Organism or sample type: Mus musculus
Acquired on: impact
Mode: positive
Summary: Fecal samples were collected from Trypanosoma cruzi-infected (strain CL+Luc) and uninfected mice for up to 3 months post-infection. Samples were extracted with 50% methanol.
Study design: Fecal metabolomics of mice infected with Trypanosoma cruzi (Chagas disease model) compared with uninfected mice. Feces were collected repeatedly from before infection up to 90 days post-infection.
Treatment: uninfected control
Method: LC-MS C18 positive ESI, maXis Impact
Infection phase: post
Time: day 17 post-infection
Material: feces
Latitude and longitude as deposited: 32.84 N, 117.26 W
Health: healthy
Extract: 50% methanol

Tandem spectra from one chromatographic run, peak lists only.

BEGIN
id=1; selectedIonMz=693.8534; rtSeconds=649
M/Z;Int. %
117.0952;100
175.1365;92
361.2220;56
389.2524;86
395.2534;54
409.2702;60
419.2631;81
424.2728;55
438.2894;73
447.2926;99
453.2950;73
467.3105;60
477.3027;65
482.3167;66
505.3357;87
511.3365;51
535.3450;58
563.3752;80
593.3865;68
621.4175;82
651.4278;78
679.4598;82
END

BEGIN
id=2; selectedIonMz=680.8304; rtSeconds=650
M/Z;Int. %
115.0796;47
117.0956;100
175.1366;89
375.2388;45
389.2521;58
431.2795;49
433.2792;71
447.2941;92
460.3021;48
491.3202;49
505.3352;75
549.3634;51
563.3790;63
607.4021;46
621.4168;58
665.4427;62
677.4565;75
677.7062;97
677.7944;50
677.9610;87
678.4535;71
678.6985;54
END

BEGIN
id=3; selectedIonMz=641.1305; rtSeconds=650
M/Z;Int. %
99.0858;20
115.0802;24
117.0956;67
157.1099;22
157.1247;27
175.1365;52
233.1783;30
313.2016;24
331.2111;22
371.2408;21
380.2480;31
389.2520;74
409.2696;41
438.2890;49
447.2939;100
448.2997;24
467.3086;37
496.3316;33
505.3340;87
563.3762;73
621.4174;64
622.4195;22
END

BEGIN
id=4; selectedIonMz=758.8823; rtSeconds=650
M/Z;Int. %
99.0851;48
115.0806;28
117.0961;100
133.0898;28
157.1252;30
175.1362;59
233.1765;37
389.2513;21
419.2621;21
447.2928;28
468.2998;21
490.3141;22
505.3359;22
563.3764;23
667.4208;21
679.4554;22
709.4652;24
725.4644;27
737.4997;25
755.1729;38
755.5062;42
755.8425;46
END

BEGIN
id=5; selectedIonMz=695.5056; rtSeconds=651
M/Z;Int. %
117.0958;100
157.1260;50
175.1371;71
389.2529;65
395.2540;48
409.2694;46
419.2622;63
424.2752;50
438.2895;46
447.2951;88
453.2963;57
467.3114;47
477.3039;58
482.3173;54
505.3357;75
511.3367;45
535.3441;56
563.3769;75
593.3870;63
621.4183;79
651.4294;66
679.4612;76
END

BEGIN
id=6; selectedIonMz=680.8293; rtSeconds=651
M/Z;Int. %
117.0957;100
157.1255;52
175.1364;78
389.2529;77
402.2625;61
409.2684;54
431.2826;54
433.2781;67
447.2934;85
460.3044;46
467.3138;48
489.3211;53
491.3188;68
505.3362;84
549.3634;63
563.3748;72
607.4032;67
621.4184;98
665.4458;67
677.4565;65
677.7102;80
677.9604;73
END

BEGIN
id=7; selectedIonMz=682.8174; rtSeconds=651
M/Z;Int. %
117.0956;92
175.1368;76
375.2361;59
380.2469;62
389.2543;71
402.2605;78
409.2705;69
431.2807;79
433.2784;84
438.2901;82
447.2944;100
460.3036;76
467.3122;67
489.3234;80
491.3214;73
505.3354;86
549.3619;62
563.3782;82
607.4040;71
621.4180;74
665.4448;78
679.4602;92
END

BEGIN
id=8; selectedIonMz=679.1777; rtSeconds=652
M/Z;Int. %
117.0958;100
175.1370;73
375.2370;63
389.2531;62
402.2614;61
409.2684;64
431.2812;73
433.2795;67
438.2899;81
447.2944;92
460.3020;73
467.3106;60
489.3217;78
491.3203;51
505.3352;84
518.3460;50
549.3613;68
563.3759;70
607.4028;61
621.4205;80
665.4464;70
677.4546;99
END

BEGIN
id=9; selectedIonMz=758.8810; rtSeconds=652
M/Z;Int. %
99.0858;32
115.0792;32
117.0961;100
133.0903;30
157.1252;56
175.1368;64
233.1787;48
377.2174;29
389.2540;35
435.2551;31
447.2933;32
461.2938;36
505.3359;41
519.3345;31
563.3789;36
621.4243;32
679.4598;34
725.4655;37
737.5024;38
755.1745;33
755.5062;49
755.8395;28
END

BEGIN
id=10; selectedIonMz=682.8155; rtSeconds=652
M/Z;Int. %
117.0959;87
175.1375;57
375.2389;62
389.2547;77
402.2632;68
409.2712;80
431.2832;75
433.2801;72
438.2924;71
447.2958;100
460.3056;81
467.3127;61
489.3263;74
491.3226;66
505.3381;83
518.3480;59
549.3627;57
563.3787;73
607.4058;56
621.4211;72
665.4474;76
679.4635;94
END

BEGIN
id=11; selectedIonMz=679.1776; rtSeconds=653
M/Z;Int. %
117.0958;86
175.1377;76
375.2407;51
389.2544;60
402.2632;65
409.2716;51
431.2852;63
433.2808;78
438.2909;57
447.2963;100
460.3049;70
467.3134;63
489.3255;70
491.3217;67
505.3381;85
518.3486;52
549.3625;49
563.3782;65
607.4072;70
621.4210;76
665.4482;71
677.4599;68
END

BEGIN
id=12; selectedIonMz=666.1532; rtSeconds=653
M/Z;Int. %
115.0795;30
117.0962;60
175.1374;44
186.1291;26
233.1799;35
313.2028;28
380.2502;42
389.2543;68
409.2699;45
438.2924;56
438.7918;26
447.2963;100
467.3143;58
496.3313;41
505.3384;77
525.3534;32
563.3776;67
621.4221;81
662.7898;54
663.1226;84
663.4569;57
663.7920;30
END

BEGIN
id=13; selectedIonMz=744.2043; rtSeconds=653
M/Z;Int. %
99.0858;60
115.0810;43
117.0961;100
157.1280;59
175.1371;63
186.1283;33
233.1786;51
447.2968;45
496.3329;33
505.3359;49
526.3461;34
555.3619;33
563.3807;35
565.3587;35
621.4214;39
679.4622;39
681.4419;33
737.5022;39
739.4835;32
740.5015;38
740.8362;44
741.1683;39
END

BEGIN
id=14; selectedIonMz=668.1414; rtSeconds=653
M/Z;Int. %
117.0956;57
175.1380;35
233.1790;36
371.2479;33
380.2497;50
389.2544;69
409.2703;70
438.2916;79
438.7929;40
447.2955;100
467.3123;77
467.8138;36
496.3333;55
496.8365;35
505.3382;69
525.3551;45
554.3783;36
563.3791;71
621.4214;80
648.1154;32
648.4475;37
666.4558;43
END

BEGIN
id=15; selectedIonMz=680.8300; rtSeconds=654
M/Z;Int. %
117.0964;85
175.1375;71
375.2393;51
389.2536;60
402.2638;51
409.2719;56
431.2853;60
433.2809;74
438.2926;47
447.2961;100
460.3062;63
467.3128;52
489.3260;55
491.3228;67
496.3341;40
505.3366;78
549.3660;65
563.3821;71
607.4062;74
621.4213;80
665.4487;78
677.7123;44
END

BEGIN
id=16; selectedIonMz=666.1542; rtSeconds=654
M/Z;Int. %
117.0962;63
175.1377;48
186.1296;32
233.1793;34
313.2030;31
380.2513;39
389.2537;74
409.2713;58
409.7744;29
438.2933;54
447.2963;100
467.3143;53
467.8154;34
496.3348;41
505.3379;88
525.3547;28
563.3808;78
564.3806;27
621.4219;87
662.7844;29
663.1254;31
663.4565;30
END

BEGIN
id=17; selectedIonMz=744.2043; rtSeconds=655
M/Z;Int. %
99.0857;43
115.0805;38
117.0964;100
157.1271;44
175.1377;83
233.1797;46
389.2533;37
391.2354;34
409.2726;31
438.2908;31
447.2976;51
467.3126;35
468.3036;34
497.3282;35
505.3387;41
563.3802;44
621.4178;44
623.4002;31
679.4608;41
737.5058;52
740.4990;35
740.8329;46
END

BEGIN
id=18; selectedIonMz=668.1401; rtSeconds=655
M/Z;Int. %
117.0961;62
175.1375;44
186.1297;31
313.2031;33
351.2299;36
371.2452;34
380.2501;66
389.2554;75
409.2712;89
409.7741;33
438.2928;84
438.7940;37
447.2965;100
467.3122;79
467.8156;42
496.3340;63
505.3385;75
525.3543;39
563.3797;73
621.4214;80
622.4250;32
666.4534;37
END

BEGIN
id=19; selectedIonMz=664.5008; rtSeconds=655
M/Z;Int. %
117.0965;56
175.1371;42
233.1796;32
313.2032;27
351.2301;27
371.2444;26
380.2509;52
389.2560;74
409.2710;67
409.7726;26
438.2921;67
438.7934;27
447.2959;100
467.3149;56
467.8154;29
496.3355;53
496.8351;27
505.3381;83
525.3549;36
563.3791;75
621.4219;77
622.4255;25
END

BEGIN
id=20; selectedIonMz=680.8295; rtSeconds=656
M/Z;Int. %
117.0960;100
175.1370;63
375.2387;49
389.2531;76
402.2628;44
409.2701;59
431.2818;65
433.2795;79
438.2914;56
447.2946;94
460.3040;57
467.3099;49
489.3216;52
491.3200;73
505.3362;85
518.3458;43
549.3627;63
563.3786;67
607.4033;64
621.4182;78
665.4460;81
677.7109;41
END

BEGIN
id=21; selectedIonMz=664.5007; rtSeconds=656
M/Z;Int. %
117.0958;52
157.1262;27
175.1376;43
186.1277;29
233.1794;29
331.2122;28
351.2284;27
371.2419;30
380.2489;54
389.2530;71
409.2693;64
438.2909;65
438.7938;34
447.2939;100
467.3116;64
467.8139;28
496.3319;47
505.3372;85
525.3537;37
554.3704;26
563.3778;73
621.4189;82
END

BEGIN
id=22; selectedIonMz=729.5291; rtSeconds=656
M/Z;Int. %
99.0857;33
117.0957;100
157.1261;31
175.1371;73
186.1284;34
233.1778;35
388.2456;32
389.2520;46
409.2694;36
446.2867;37
447.2960;60
463.2905;31
475.3083;35
504.3312;39
505.3349;45
521.3323;31
533.3516;34
563.3785;50
621.4185;43
637.4155;34
679.4615;43
695.4562;37
END

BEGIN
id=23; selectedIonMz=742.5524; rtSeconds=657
M/Z;Int. %
99.0853;42
117.0963;100
157.1269;48
175.1372;75
233.1781;48
389.2536;47
409.2690;49
410.2607;44
438.2917;45
439.2812;54
447.2939;68
468.3009;51
497.3230;42
505.3334;55
563.3757;55
621.4194;47
679.4626;54
737.5058;49
739.4822;49
740.1628;45
740.4948;73
740.8310;48
END

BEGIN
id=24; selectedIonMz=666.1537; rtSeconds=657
M/Z;Int. %
117.0949;61
175.1360;47
233.1767;26
313.1995;26
331.2114;25
351.2262;25
380.2464;41
389.2510;75
409.2675;58
438.2885;63
438.7892;31
447.2916;100
467.3083;54
467.8107;25
496.3291;42
496.8300;27
505.3337;91
525.3486;35
563.3745;80
564.3773;25
621.4155;91
622.4188;29
END

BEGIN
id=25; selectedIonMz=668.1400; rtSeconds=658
M/Z;Int. %
117.0953;47
175.1354;35
186.1271;29
313.2000;29
351.2253;30
371.2410;29
380.2469;57
389.2512;70
409.2666;67
409.7698;36
438.2882;78
438.7897;33
447.2921;100
467.3090;71
467.8127;34
496.3288;54
496.8306;33
505.3331;71
525.3510;40
563.3734;72
621.4150;82
622.4189;31
END

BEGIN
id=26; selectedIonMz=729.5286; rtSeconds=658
M/Z;Int. %
99.0846;34
115.0798;36
117.0953;100
157.1261;45
175.1359;88
233.1767;42
389.2505;46
405.2451;35
417.2665;38
438.2887;39
446.2840;51
447.2930;53
475.3053;41
504.3265;33
505.3338;56
533.3487;38
563.3755;47
579.3669;37
621.4183;55
637.4106;36
679.4570;54
695.4532;50
END

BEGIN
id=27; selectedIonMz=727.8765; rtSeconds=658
M/Z;Int. %
115.0797;45
117.0950;100
157.1256;54
175.1359;78
233.1784;49
388.2429;46
389.2527;57
405.2475;47
409.2675;43
417.2645;56
438.2886;50
446.2869;60
447.2909;59
467.3080;51
475.3072;54
504.3249;48
505.3336;64
563.3746;58
621.4136;59
679.4583;65
695.4552;47
725.4848;46
END

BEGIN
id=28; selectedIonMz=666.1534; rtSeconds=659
M/Z;Int. %
117.0953;56
175.1364;43
186.1274;24
233.1771;27
313.2001;24
380.2471;41
389.2507;74
409.2675;49
409.7695;29
438.2891;58
438.7909;30
447.2926;100
467.3091;56
467.8108;31
496.3309;45
505.3347;92
506.3383;25
525.3505;32
563.3751;76
564.3784;24
621.4177;84
622.4205;31
END

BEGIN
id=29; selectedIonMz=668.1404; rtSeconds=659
M/Z;Int. %
117.0953;48
175.1361;37
313.2008;30
351.2265;32
371.2415;28
380.2465;57
389.2516;77
409.2676;72
409.7697;31
438.2892;85
438.7892;39
447.2928;100
467.3088;71
467.8113;39
496.3299;62
496.8318;34
505.3332;76
525.3509;40
554.3722;28
563.3756;71
621.4166;89
622.4185;30
END

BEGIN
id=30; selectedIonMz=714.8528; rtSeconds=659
M/Z;Int. %
117.0949;100
157.1266;49
175.1360;75
233.1774;62
389.2489;69
409.2681;48
419.2613;68
424.2748;49
438.2863;49
447.2935;78
453.2951;72
467.3101;50
482.3168;59
505.3337;79
511.3340;58
563.3734;53
621.4153;64
651.4264;50
667.7899;58
679.4607;70
709.4710;60
711.8188;54
END
